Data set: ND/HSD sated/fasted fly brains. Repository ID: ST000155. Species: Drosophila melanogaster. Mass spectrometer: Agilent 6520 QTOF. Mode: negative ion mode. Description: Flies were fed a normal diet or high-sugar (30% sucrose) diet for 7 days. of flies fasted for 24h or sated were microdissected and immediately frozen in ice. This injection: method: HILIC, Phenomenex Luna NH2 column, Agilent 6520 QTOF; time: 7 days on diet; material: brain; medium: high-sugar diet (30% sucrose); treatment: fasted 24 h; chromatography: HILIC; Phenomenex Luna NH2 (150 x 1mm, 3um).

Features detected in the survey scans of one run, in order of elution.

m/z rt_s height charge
634.498 191 2.0e3 -
697.293 191 9.5e2 -
235.181 193 1.3e3 -
653.463 193 8.1e2 -
281.262 194 1.7e3 -
527.301 194 8.7e2 -
177.042 195 6.4e2 -
807.986 196 6.8e2 -
603.448 197 1.4e3 1
703.541 198 1.5e3 -
677.525 198 1.0e3 1
1001.247 199 1.1e3 1
966.791 199 6.3e2 1
596.333 200 1.6e3 -
279.038 200 1.2e3 -
208.073 200 9.5e2 -
675.506 200 8.8e2 -
156.947 200 8.7e2 -
494.363 201 2.0e3 -
210.916 201 1.2e3 -
611.487 201 8.9e2 -
713.497 202 1.4e3 -
649.490 202 7.8e2 -
816.566 204 7.6e2 1
506.322 204 7.2e2 -
477.347 204 6.7e2 -
814.593 205 1.1e3 1
599.527 205 7.4e2 -
812.576 206 8.0e2 1
258.919 207 1.2e3 -
174.956 208 1.2e3 -
502.290 208 1.1e3 -
489.280 209 8.3e2 -
836.427 210 8.1e2 1
800.801 210 6.8e2 -
760.549 211 1.5e3 1
804.561 211 8.9e2 -
790.574 211 7.0e2 -
666.059 212 1.5e3 -
667.057 212 1.1e3 -
282.259 212 6.3e2 -
795.506 213 9.2e2 -
748.507 213 6.5e2 -
957.589 213 6.4e2 1
536.251 214 1.0e3 -
193.054 214 9.8e2 -
727.995 214 6.9e2 -
501.277 214 6.5e2 -
514.236 215 1.1e3 -
777.541 215 7.2e2 -
627.559 215 7.1e2 -
438.298 215 7.0e2 -
233.044 215 6.6e2 -
746.507 216 1.6e3 -
794.499 216 1.4e3 -
247.044 216 1.3e3 -
758.535 216 9.2e2 -
955.577 216 8.0e2 -
600.518 216 6.8e2 -
489.273 216 6.6e2 -
576.247 216 6.5e2 -
208.069 217 1.1e3 -
499.261 217 8.2e2 -
816.576 217 7.7e2 -
227.202 217 6.8e2 -
534.241 218 8.2e2 -
196.038 218 7.4e2 -
558.278 218 6.7e2 -
768.535 219 1.4e3 -
392.111 219 1.4e3 -
767.525 219 1.4e3 -
757.576 219 7.4e2 -
818.571 219 7.0e2 -
472.243 220 1.8e3 -
277.216 220 1.0e3 -
196.035 220 9.8e2 -
754.565 220 8.9e2 -
968.996 221 7.5e2 -
496.246 221 7.1e2 -
782.529 222 8.6e2 1
690.542 222 7.3e2 -
969.005 222 7.2e2 -
409.268 223 1.3e3 -
718.535 223 1.2e3 -
473.277 223 1.0e3 -
820.396 224 1.3e3 -
365.237 224 1.3e3 -
756.583 224 1.3e3 -
409.262 224 1.1e3 -
208.071 224 9.7e2 -
788.563 224 9.6e2 -
171.140 224 9.1e2 -
703.545 224 8.9e2 -
424.244 225 1.6e3 -
335.225 226 1.8e3 1
821.399 227 7.3e2 -
351.221 228 1.5e3 -
283.266 228 1.2e3 -
192.902 228 7.2e2 -
395.251 229 1.5e3 -
